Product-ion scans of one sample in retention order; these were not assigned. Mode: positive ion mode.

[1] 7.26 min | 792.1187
184.0717 <4799>
587.5501 <785>
609.5316 <711>
651.5334 <1266>
733.5100 <3544>
733.5435 <815>
762.6071 <795>
763.5739 <796>
764.6296 <1095>
792.1220 <10000>

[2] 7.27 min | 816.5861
184.0732 <1035>
185.0750 <184>
186.0767 <108>
633.5292 <185>
757.5161 <1222>
758.5685 <5400>
816.5981 <10000>

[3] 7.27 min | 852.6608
184.0735 <1351>
794.6050 <10000>
852.6491 <3015>

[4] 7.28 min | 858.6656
184.0733 <1166>
675.5264 <249>
759.6365 <244>
799.5293 <443>
800.6147 <10000>

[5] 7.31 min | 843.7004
184.0735 <1782>
785.5819 <424>
785.6517 <10000>
843.7009 <1987>

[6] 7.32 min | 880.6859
184.0731 <1164>
822.6364 <10000>
880.6870 <1432>

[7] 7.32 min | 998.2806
281.0486 <641>
355.0670 <1689>
371.1016 <2102>
429.0863 <1532>
445.1241 <1315>
503.1100 <580>
762.6151 <574>
963.2292 <616>
963.2714 <605>
998.2832 <10000>

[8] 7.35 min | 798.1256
125.0017 <328>
184.0748 <10000>
185.0768 <1361>
748.5663 <507>
751.5183 <286>
785.6561 <1032>
788.6167 <3097>
789.6177 <1827>
790.6227 <1036>
798.1163 <457>

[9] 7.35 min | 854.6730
184.0743 <1155>
796.6207 <10000>
854.6653 <1631>

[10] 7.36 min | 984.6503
184.0737 <844>
788.6176 <416>
789.6135 <2930>
790.6208 <10000>
984.6503 <3394>

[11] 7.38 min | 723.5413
579.5294 <1088>
580.5353 <2334>
581.5410 <2035>
582.5430 <10000>

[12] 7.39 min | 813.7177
125.0010 <339>
184.0741 <10000>
185.0767 <3503>
186.0786 <1183>
795.6614 <758>
811.0520 <801>

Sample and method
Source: Homo sapiens
This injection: method: positive mode QTOF; clinical group: bipolar disorder (type I); material: fasted plasma
Dataset: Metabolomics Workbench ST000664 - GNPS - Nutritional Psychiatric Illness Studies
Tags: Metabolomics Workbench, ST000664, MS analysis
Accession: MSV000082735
